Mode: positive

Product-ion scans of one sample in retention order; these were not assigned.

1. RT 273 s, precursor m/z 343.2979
147.124 41
215.104 45
240.233 999
241.234 106
247.087 44
309.166 41
341.261 42

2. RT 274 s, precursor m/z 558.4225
93.069 127
105.062 131
117.090 454
126.099 127
131.072 330
131.106 163
139.078 123
143.075 171
143.106 127
175.133 804
176.137 247
213.117 143
217.143 139
227.128 310
233.173 450
234.176 175
267.060 295
277.177 123
282.108 123
291.211 167
333.215 179
335.150 119
346.016 127
382.736 147
403.251 139
421.070 135
451.284 151
467.270 123
473.269 127
502.325 139
503.305 155
515.838 147
541.389 287
555.306 163
556.371 179
558.427 999

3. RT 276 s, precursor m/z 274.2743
97.094 31
102.093 32
106.086 47
107.087 29
113.098 24
121.102 26
123.083 25
125.061 26
135.123 35
147.112 36
150.119 50
157.101 26
159.028 26
167.024 38
186.039 29
189.038 24
189.061 51
189.133 29
195.057 25
197.182 26
198.084 36
209.091 35
213.149 35
213.176 42
214.104 35
221.096 36
221.185 24
235.048 33
238.206 33
239.180 24
240.101 25
255.162 46
256.264 67
257.104 26
257.175 46
274.276 999

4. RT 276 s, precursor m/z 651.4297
129.060 22
157.099 20
159.126 23
161.123 20
192.028 24
207.111 27
215.162 26
217.089 31
235.150 20
246.154 25
255.093 22
265.131 26
321.177 28
321.198 24
325.729 25
329.175 21
335.172 53
336.098 22
345.109 26
407.200 23
417.275 22
421.226 38
423.225 22
475.250 21
477.243 27
486.390 27
608.182 23
620.278 26
631.340 22
631.391 23
633.358 33
648.366 55
648.432 34
649.288 34
649.370 121
651.430 999

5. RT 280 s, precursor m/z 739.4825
99.048 167
109.063 71
123.079 68
135.110 68
184.069 209
221.057 66
223.128 73
265.171 71
269.151 71
303.111 73
316.066 73
349.154 68
356.118 80
360.026 66
386.702 63
429.265 115
434.230 108
439.286 66
440.240 78
443.200 68
453.222 80
465.135 71
473.166 85
501.270 66
514.081 73
522.193 80
535.288 63
561.270 68
650.045 82
677.403 68
735.416 82
736.415 106
737.289 87
737.361 103
737.444 181
739.480 999

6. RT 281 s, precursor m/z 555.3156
117.094 80
123.082 55
149.108 57
153.091 113
162.968 71
179.110 53
213.113 51
227.122 99
231.101 55
239.120 57
247.100 62
249.223 79
304.220 62
325.652 62
333.206 53
346.157 51
381.187 62
381.244 51
395.213 93
405.179 53
407.203 60
452.274 55
453.240 55
462.650 88
517.315 68
521.355 82
537.311 57
537.347 75
537.390 60
539.372 82
540.262 58
552.321 214
553.210 57
553.270 234
553.321 168
555.318 999

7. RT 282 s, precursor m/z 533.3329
81.068 158
83.087 246
107.083 254
111.080 262
165.055 158
171.100 375
184.075 629
189.113 158
193.087 167
213.109 200
217.145 175
223.132 146
227.128 221
239.147 162
245.135 208
251.128 254
260.170 142
279.085 183
319.152 187
345.237 179
347.214 175
359.239 262
364.255 158
373.227 633
374.225 212
387.241 225
425.182 142
425.969 142
483.279 142
498.318 154
515.318 999
516.329 237
518.330 483
521.263 158
531.261 475
531.299 487

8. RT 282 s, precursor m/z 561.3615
85.064 25
95.085 27
118.074 25
121.064 26
125.096 25
127.074 32
133.102 42
169.091 36
215.096 27
221.068 25
227.113 39
241.160 37
243.164 27
265.140 24
293.215 24
313.054 24
319.220 30
321.205 26
331.092 27
345.120 26
347.205 30
383.209 25
388.088 24
402.248 30
434.196 24
449.273 25
485.316 28
523.355 24
540.356 25
545.325 26
548.339 30
558.313 31
558.351 25
558.389 31
559.316 192
561.361 999

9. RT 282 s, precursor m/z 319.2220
81.071 65
83.052 70
89.060 81
112.030 62
123.064 73
129.067 60
133.100 68
146.096 60
161.132 62
173.064 70
179.027 116
183.106 81
190.074 84
213.096 62
225.046 89
231.169 62
236.877 54
242.057 57
245.054 76
247.043 114
251.189 57
261.151 51
263.074 54
265.088 95
272.208 54
277.174 60
281.227 68
285.190 62
297.159 146
300.150 84
301.175 141
309.151 89
311.152 68
317.135 171
317.166 84
319.226 999

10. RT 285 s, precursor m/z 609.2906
85.064 86
100.044 58
123.079 64
139.116 58
147.122 68
153.078 68
167.067 64
193.119 60
202.153 58
210.074 64
221.118 101
223.104 60
225.077 58
227.122 64
245.074 88
249.150 62
308.157 99
311.190 62
317.105 58
323.001 62
325.652 66
338.240 76
409.202 60
413.156 62
417.267 66
465.254 70
487.208 66
509.287 64
551.788 66
589.250 80
595.310 66
606.396 103
607.304 199
607.368 60
607.422 64
609.289 999

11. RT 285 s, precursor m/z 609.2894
123.038 52
153.015 46
169.098 51
179.059 44
190.119 46
209.078 46
213.082 54
229.023 51
235.102 54
236.125 49
240.188 46
263.088 67
270.183 44
280.090 46
281.136 47
291.198 62
295.175 44
303.145 44
335.221 72
337.218 62
342.083 55
419.227 64
421.221 73
423.206 65
436.273 47
440.199 59
449.224 72
517.310 47
538.205 52
593.273 52
605.404 64
606.337 103
606.395 157
607.344 255
607.390 162
609.289 999

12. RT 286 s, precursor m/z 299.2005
82.993 64
84.088 85
93.067 70
97.106 53
105.070 61
107.061 64
109.098 93
111.079 82
115.055 58
133.066 93
145.101 146
157.064 149
158.997 67
169.101 61
171.029 96
172.123 64
175.096 85
197.127 91
199.055 91
199.118 70
213.138 55
237.131 79
241.135 61
247.119 58
257.115 137
261.181 58
263.197 61
265.207 76
281.151 58
281.178 70
282.171 85
283.180 64
285.181 70
297.199 55
297.244 73
299.199 999

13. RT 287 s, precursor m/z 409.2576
87.098 108
93.077 85
109.102 126
117.072 88
132.105 103
157.124 94
175.091 94
185.079 97
185.128 73
191.128 73
193.095 73
208.062 120
211.144 67
218.120 138
221.151 85
245.100 123
257.042 188
264.110 108
276.221 76
281.149 97
283.136 82
287.164 82
300.144 79
310.136 138
314.131 97
336.083 73
339.095 76
354.164 76
356.213 82
362.141 103
374.232 73
384.127 79
391.237 155
407.235 258
407.331 73
409.259 999

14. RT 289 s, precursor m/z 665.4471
83.055 24
85.041 19
85.078 21
147.079 20
174.137 21
195.112 24
225.110 24
231.109 25
289.058 19
316.300 24
318.246 20
319.244 31
325.186 21
349.239 19
365.187 35
396.809 21
400.207 22
447.254 24
457.244 29
467.241 21
476.049 20
493.238 21
521.352 30
534.349 21
612.390 23
621.106 24
627.416 27
643.412 24
645.349 35
646.275 24
661.373 23
662.379 71
662.492 32
663.342 49
663.412 96
665.441 999

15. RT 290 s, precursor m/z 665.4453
99.045 23
125.103 22
132.009 17
152.084 21
170.104 15
177.084 19
179.143 18
195.078 16
201.147 21
206.092 16
217.089 19
227.130 32
238.111 15
241.163 19
243.170 17
254.150 21
283.168 16
299.127 18
312.080 17
317.065 19
323.156 25
330.180 16
333.165 16
335.186 20
336.147 17
437.243 21
465.236 31
614.905 19
646.424 16
661.946 38
662.356 17
662.404 63
663.309 29
663.378 66
663.443 22
665.444 999

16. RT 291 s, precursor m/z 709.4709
99.045 22
107.084 23
111.005 19
133.116 23
135.114 20
177.059 52
203.095 27
213.113 29
213.150 21
228.108 24
245.125 29
256.145 35
293.225 23
309.152 19
311.176 22
315.234 25
367.199 30
369.111 20
393.214 19
395.242 29
405.240 23
453.167 20
506.528 21
515.236 42
539.276 19
550.301 19
554.276 24
555.828 21
599.378 21
602.845 20
627.285 23
693.413 36
706.379 45
707.333 40
707.410 27
709.472 999

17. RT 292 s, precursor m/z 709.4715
87.043 19
91.056 19
97.065 20
99.042 16
119.083 20
133.086 19
139.074 28
169.106 20
181.055 21
189.111 36
193.126 24
199.113 21
206.054 19
254.134 29
277.023 17
303.091 27
323.106 17
331.164 22
333.206 17
341.245 19
346.160 24
363.195 26
369.268 18
379.210 30
387.122 21
393.230 25
419.287 19
583.305 25
635.107 19
646.393 17
676.398 20
706.367 26
706.456 24
707.365 42
707.484 52
709.470 999

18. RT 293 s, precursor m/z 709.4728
123.119 25
173.057 25
179.100 34
184.070 23
231.140 22
256.184 22
297.119 33
311.079 22
316.285 22
331.128 23
336.219 22
364.192 24
365.205 22
370.160 23
370.202 33
379.076 24
407.071 27
412.268 24
420.214 24
467.231 22
471.238 23
529.157 25
548.308 25
575.357 26
576.252 28
652.575 32
674.397 33
675.370 24
683.046 28
689.430 34
690.301 25
701.365 23
706.454 37
707.356 65
707.428 88
709.469 999

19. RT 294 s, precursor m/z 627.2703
149.133 72
159.090 97
175.028 95
189.095 77
214.111 97
227.056 106
227.129 206
245.066 461
249.065 133
261.181 93
263.083 97
264.083 77
270.929 81
271.094 108
289.177 88
309.213 102
383.210 179
387.238 129
439.161 296
453.182 138
457.178 181
458.152 77
467.166 75
469.245 84
542.017 77
608.346 90
609.367 84
611.338 99
623.423 120
624.043 296
624.299 147
624.333 106
624.428 369
625.281 81
625.349 298
627.263 999

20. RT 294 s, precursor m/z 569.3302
107.084 28
125.098 58
127.124 30
131.002 27
143.105 26
145.106 37
151.115 40
172.102 30
175.063 26
176.087 28
190.115 41
211.132 29
213.114 44
227.064 29
227.127 50
252.137 28
253.087 35
273.189 40
313.769 29
364.187 28
365.236 31
381.223 45
383.262 33
389.222 26
400.299 27
409.223 92
416.675 28
448.267 28
491.220 34
523.223 27
531.366 27
555.326 45
566.373 58
567.284 125
567.317 130
569.327 999

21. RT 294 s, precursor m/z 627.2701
188.090 80
211.078 74
213.095 100
227.058 96
227.127 237
229.159 89
231.056 145
245.067 172
259.083 98
263.086 93
316.280 85
321.162 74
343.228 85
370.196 78
397.230 76
439.162 259
440.156 85
442.233 80
453.187 109
457.125 78
457.201 152
472.207 102
492.227 89
495.990 87
542.015 141
595.361 80
599.372 76
623.035 78
624.036 332
624.327 109
624.370 87
624.433 78
625.030 98
625.312 195
625.362 289
627.271 999

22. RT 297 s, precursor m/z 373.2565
133.101 64
134.107 53
135.080 37
141.167 42
155.106 44
163.114 50
166.157 50
173.097 35
185.050 46
185.151 48
189.091 35
191.134 39
201.048 35
210.118 46
221.149 52
225.174 50
241.077 42
241.119 61
247.100 46
249.049 37
249.116 40
257.059 42
262.101 42
270.190 39
297.177 74
312.229 40
314.180 37
343.202 50
345.275 48
356.233 39
358.223 46
360.249 50
367.145 55
370.667 40
371.289 136
373.254 999

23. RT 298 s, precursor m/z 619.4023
185.981 77
209.079 59
227.136 68
227.932 57
243.941 91
245.935 118
246.918 71
247.940 72
252.933 75
254.927 58
267.941 119
269.932 85
274.929 74
285.952 140
287.946 178
289.946 138
292.925 81
311.950 71
329.952 90
331.948 132
333.949 76
349.965 112
351.956 203
393.969 192
413.976 212
455.985 250
457.982 76
475.990 149
477.986 150
494.004 72
540.006 565
558.013 249
559.014 69
583.304 64
617.368 237
619.404 999

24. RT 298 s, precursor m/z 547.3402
133.091 29
150.116 27
167.148 24
175.081 15
201.099 17
220.185 19
235.128 16
243.082 17
245.062 16
245.130 24
286.167 19
288.048 18
291.159 16
335.243 29
340.196 15
341.123 18
343.184 19
345.234 16
369.198 22
369.235 20
385.224 24
387.236 20
399.250 27
433.216 16
442.120 19
445.227 19
459.269 18
471.199 22
487.325 29
488.302 22
499.086 17
511.340 17
533.242 20
545.277 59
545.351 99
547.348 999

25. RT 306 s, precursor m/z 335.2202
109.098 29
123.117 26
127.112 22
131.008 30
149.064 23
167.997 34
179.110 19
183.102 21
201.098 30
208.134 26
215.074 19
221.114 25
231.096 23
247.184 38
249.091 25
253.074 24
257.138 31
261.118 31
266.973 24
269.070 19
271.087 18
271.139 27
271.202 17
273.077 19
275.087 16
275.207 21
287.205 19
291.188 20
314.809 19
321.131 23
333.069 22
333.201 25
333.233 39
335.219 999

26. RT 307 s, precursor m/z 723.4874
139.990 24
145.083 15
173.119 14
179.106 17
184.073 42
185.102 19
220.133 14
227.126 23
232.106 15
251.127 15
283.140 14
283.177 16
293.171 14
341.249 15
348.128 23
381.248 14
407.202 19
409.220 59
411.220 16
415.213 14
437.200 21
437.223 28
475.231 17
544.186 25
578.339 16
605.337 20
685.475 16
703.319 14
707.410 17
708.398 14
720.399 62
720.498 14
720.545 14
721.355 34
721.438 38
723.485 999

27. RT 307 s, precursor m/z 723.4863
149.131 11
157.107 12
157.126 10
173.080 11
184.075 51
199.110 10
215.143 10
218.116 10
230.245 12
256.146 13
273.984 10
275.140 13
279.982 11
318.097 11
335.223 21
342.706 10
378.131 11
393.224 11
415.232 14
417.168 11
427.063 11
435.251 15
437.210 17
440.270 12
467.265 12
468.349 11
533.303 16
576.704 11
683.314 11
683.405 10
719.418 12
720.333 10
720.382 14
720.458 13
721.378 21
723.486 999

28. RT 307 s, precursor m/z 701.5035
117.091 446
139.112 110
161.122 171
163.113 94
175.132 999
176.135 102
211.090 102
219.157 132
227.062 91
227.129 99
233.177 248
237.172 132
249.108 118
277.195 198
291.215 143
292.232 91
300.141 91
332.159 124
335.248 127
349.262 176
367.269 102
387.225 113
388.169 107
413.235 129
417.266 135
472.257 96
479.243 88
480.316 107
504.302 88
543.264 107
559.332 88
568.316 118
627.353 94
698.300 135
698.338 116
699.377 143

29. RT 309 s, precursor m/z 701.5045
99.045 114
117.091 999
159.112 156
161.112 132
163.119 132
168.105 118
175.134 544
181.044 146
184.071 180
191.073 139
227.128 135
233.172 198
234.171 170
261.045 149
277.198 149
290.241 104
291.211 222
301.094 104
321.103 101
337.173 111
349.269 194
350.263 156
387.232 177
391.245 170
395.286 121
401.223 173
405.227 108
441.233 118
453.176 225
455.244 135
523.384 149
698.333 128
699.310 114
699.378 177
699.426 156
701.512 177

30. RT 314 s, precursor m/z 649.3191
109.096 60
119.085 73
140.118 53
184.103 50
195.097 66
199.139 50
227.127 97
244.174 50
249.108 175
251.141 50
272.053 50
312.145 53
321.171 50
330.239 57
335.161 115
335.221 81
336.209 53
337.098 63
337.232 60
338.102 50
347.189 60
381.193 55
385.265 52
403.193 60
423.185 123
437.271 57
439.234 53
459.223 60
461.243 89
462.281 63
475.221 57
629.352 66
634.419 57
647.331 108
647.397 223
649.320 999

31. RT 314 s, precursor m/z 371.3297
139.120 50
149.062 45
151.148 40
173.126 42
177.120 42
177.164 47
193.158 40
209.119 48
211.206 48
221.123 47
228.186 43
245.069 40
246.200 45
247.999 42
249.185 51
268.264 999
269.264 153
272.068 40
278.145 43
295.216 43
296.140 40
331.193 66
371.335 181

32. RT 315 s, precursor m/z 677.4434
98.105 33
123.037 28
123.080 28
134.102 63
153.128 31
184.072 42
189.109 42
195.106 31
197.134 30
213.177 33
227.132 36
229.132 27
237.109 29
281.196 37
296.023 29
307.133 28
311.191 34
383.276 32
415.226 36
416.240 32
429.251 41
469.250 36
581.333 27
611.360 29
617.365 30
621.342 30
631.394 30
639.367 30
643.388 28
659.292 30
662.444 29
663.377 40
675.338 62
675.379 55
675.474 54
677.445 999

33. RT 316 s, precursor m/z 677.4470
81.070 35
112.052 43
115.076 34
123.082 37
127.042 31
131.050 30
145.101 38
171.089 31
173.054 31
179.121 32
181.117 36
184.072 39
187.067 33
189.112 46
223.022 39
227.121 31
235.146 35
321.142 47
331.187 31
341.129 46
356.121 37
387.240 46
405.181 33
441.714 33
455.215 39
467.326 41
470.255 37
504.327 32
521.272 34
526.135 32
639.768 32
653.330 38
660.341 38
675.369 72
675.421 36
677.443 999

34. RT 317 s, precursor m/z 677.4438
109.094 23
125.101 23
143.103 20
149.108 23
167.103 19
171.098 20
184.073 50
201.184 21
207.101 30
231.168 21
249.107 23
267.121 33
299.161 21
323.145 23
349.206 24
349.248 28
351.256 18
368.251 26
383.182 21
415.232 28
419.238 21
429.247 23
437.263 21
475.357 20
485.234 18
488.342 21
503.292 19
518.235 24
624.385 20
657.364 22
657.433 22
673.352 19
674.398 45
675.331 61
675.505 29
677.445 999

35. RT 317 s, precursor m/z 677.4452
107.083 20
111.087 24
126.091 17
133.101 20
172.089 18
184.075 21
215.064 22
223.138 32
227.125 42
284.174 17
288.160 30
291.197 18
297.220 19
308.206 17
324.258 20
365.186 17
405.149 17
423.204 23
446.203 18
447.290 19
467.322 21
482.302 33
527.317 18
543.286 17
560.349 17
617.319 22
617.400 24
622.405 19
637.461 18
659.336 20
674.354 22
674.398 27
675.298 21
675.344 34
675.398 48
677.445 999

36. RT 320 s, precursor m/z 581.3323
95.083 43
105.067 75
153.127 56
157.073 52
159.107 53
165.095 39
169.095 49
177.126 44
178.131 42
223.163 47
228.964 42
245.135 47
247.134 54
253.197 40
275.159 40
277.179 47
289.216 40
305.244 40
309.171 42
317.212 46
392.243 47
393.236 43
399.250 40
409.213 73
413.244 53
421.203 53
421.237 59
515.285 42
547.353 47
560.296 40
565.340 46
572.860 40
578.279 52
579.305 92
579.342 297
581.328 999

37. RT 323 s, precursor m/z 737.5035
137.101 13
184.072 13
209.048 7
228.146 10
276.156 7
280.157 8
328.249 10
331.205 11
332.223 8
333.140 9
345.193 7
351.213 7
418.229 10
419.225 8
423.270 8
431.222 8
439.223 9
441.302 7
446.153 7
501.285 13
511.347 13
515.369 8
538.214 7
551.359 10
579.355 7
653.329 8
697.298 8
699.421 7
703.400 10
717.371 8
720.356 10
733.411 9
735.307 7
735.405 22
735.540 9
737.502 999

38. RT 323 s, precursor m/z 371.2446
83.085 138
95.085 71
107.084 58
121.097 87
125.101 74
127.113 65
137.061 51
137.136 60
167.031 58
169.023 51
185.092 62
189.112 136
201.144 51
211.202 49
227.124 80
229.161 51
247.207 56
253.212 54
268.258 125
276.247 58
291.156 71
293.211 78
296.224 49
311.141 51
314.190 65
326.187 58
328.283 82
331.207 71
349.194 69
350.657 58
351.282 103
352.228 65
355.342 76
356.297 56
369.327 74
371.241 999

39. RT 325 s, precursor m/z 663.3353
125.094 26
157.097 22
161.094 25
167.112 23
171.117 26
184.072 34
193.092 22
205.080 25
207.139 26
226.064 26
227.125 36
229.139 44
230.144 23
249.111 89
335.173 40
335.225 32
349.183 44
356.214 28
387.159 34
391.193 24
416.218 35
437.216 109
451.228 27
468.741 30
475.235 93
475.283 30
475.336 22
477.247 38
601.408 25
625.433 30
644.395 24
656.091 32
660.335 24
660.394 24
661.396 105
663.334 999

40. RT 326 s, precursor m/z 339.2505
107.082 33
111.084 37
135.118 114
137.008 44
155.110 39
161.132 58
163.113 60
174.082 46
183.069 62
186.007 56
200.043 35
201.052 37
209.148 35
241.161 37
243.208 56
249.131 68
252.123 73
257.133 62
263.079 48
276.898 41
281.181 41
293.160 41
300.067 37
303.232 50
306.111 73
319.228 66
323.156 50
337.111 39
337.170 39
337.235 35
337.260 35
339.248 999
